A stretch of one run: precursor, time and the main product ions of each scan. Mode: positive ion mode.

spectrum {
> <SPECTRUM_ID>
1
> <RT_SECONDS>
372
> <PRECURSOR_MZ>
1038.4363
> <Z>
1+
mass/charge    Abund
-----------------------------
287.0757       2
239.0909       31
180.0732       2
179.0700       100
161.0595       21
151.0751       15
133.0647       7
105.0700       5
95.0495        9
94.0654        2
}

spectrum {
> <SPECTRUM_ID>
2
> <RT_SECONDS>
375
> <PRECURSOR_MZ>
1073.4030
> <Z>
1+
mass/charge    Abund
-----------------------------
1073.3999      47
971.3345       63
869.2659       100
837.2373       22
733.2475       10
631.1832       59
613.1729       53
599.1591       12
439.1213       29
421.1080       11
}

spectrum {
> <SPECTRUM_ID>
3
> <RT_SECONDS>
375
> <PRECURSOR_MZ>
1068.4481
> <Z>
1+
mass/charge    Abund
-----------------------------
239.0910       26
179.0700       100
161.0594       20
151.0753       15
133.0646       7
123.0803       2
105.0700       5
97.0288        3
95.0495        7
}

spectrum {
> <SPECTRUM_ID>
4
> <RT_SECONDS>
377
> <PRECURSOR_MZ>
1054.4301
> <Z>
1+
mass/charge    Abund
-----------------------------
240.0940       3
239.0909       33
180.0738       7
179.0700       100
161.0594       21
151.0751       14
133.0646       7
105.0700       5
97.0289        4
95.0495        8
}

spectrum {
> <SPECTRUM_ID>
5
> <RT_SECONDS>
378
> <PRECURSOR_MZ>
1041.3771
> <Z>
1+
mass/charge    Abund
-----------------------------
1041.3726      51
939.3076       76
837.2409       100
701.2219       22
683.2136       25
599.1581       84
597.1449       23
581.1462       38
421.1095       39
361.0758       21
}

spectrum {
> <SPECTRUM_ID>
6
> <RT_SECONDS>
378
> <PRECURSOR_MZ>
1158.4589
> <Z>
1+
mass/charge    Abund
-----------------------------
343.1171       63
239.0909       9
179.0700       44
161.0594       25
151.0751       8
147.0439       100
133.0645       11
119.0492       2
105.0700       7
95.0493        4
}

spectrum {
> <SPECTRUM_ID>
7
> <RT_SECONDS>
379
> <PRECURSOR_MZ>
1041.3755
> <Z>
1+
mass/charge    Abund
-----------------------------
1041.3708      43
939.3072       58
837.2421       100
701.2258       14
599.1558       56
597.1414       26
581.1467       24
439.1201       13
421.1121       13
179.0701       12
}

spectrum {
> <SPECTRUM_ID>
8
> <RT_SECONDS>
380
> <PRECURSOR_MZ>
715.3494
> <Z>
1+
mass/charge    Abund
-----------------------------
715.3500       100
670.4073       3
553.2976       6
344.1189       3
343.1182       5
162.0630       2
161.0596       4
148.0473       10
147.0439       24
133.0644       2
}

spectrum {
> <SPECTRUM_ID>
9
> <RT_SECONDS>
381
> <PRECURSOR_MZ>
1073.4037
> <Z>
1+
mass/charge    Abund
-----------------------------
1073.3982      40
971.3349       56
869.2687       100
855.2527       22
837.2406       20
631.1821       24
599.1555       7
439.1205       33
421.1102       19
334.8457       6
}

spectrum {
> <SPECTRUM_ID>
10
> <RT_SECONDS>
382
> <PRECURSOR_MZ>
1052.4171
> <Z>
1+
mass/charge    Abund
-----------------------------
704.6037       2
319.0652       3
239.0908       25
179.0700       100
161.0595       19
151.0749       13
147.0439       4
133.0647       7
105.0701       5
95.0494        6
}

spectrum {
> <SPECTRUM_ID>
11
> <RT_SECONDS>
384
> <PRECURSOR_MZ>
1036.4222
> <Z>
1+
mass/charge    Abund
-----------------------------
285.0602       11
239.0910       32
179.0700       100
161.0595       22
151.0751       16
133.0647       7
105.0701       4
97.0288        3
95.0495        10
94.0654        2
}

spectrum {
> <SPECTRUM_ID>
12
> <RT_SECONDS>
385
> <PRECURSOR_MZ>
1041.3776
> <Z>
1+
mass/charge    Abund
-----------------------------
1041.3784      33
939.3083       44
837.2404       100
777.2194       6
747.6163       7
701.2242       9
599.1563       33
597.1415       8
581.1481       10
179.0701       5
}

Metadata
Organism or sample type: Viburnum dentatum
Acquired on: Orbitrap Fusion
Study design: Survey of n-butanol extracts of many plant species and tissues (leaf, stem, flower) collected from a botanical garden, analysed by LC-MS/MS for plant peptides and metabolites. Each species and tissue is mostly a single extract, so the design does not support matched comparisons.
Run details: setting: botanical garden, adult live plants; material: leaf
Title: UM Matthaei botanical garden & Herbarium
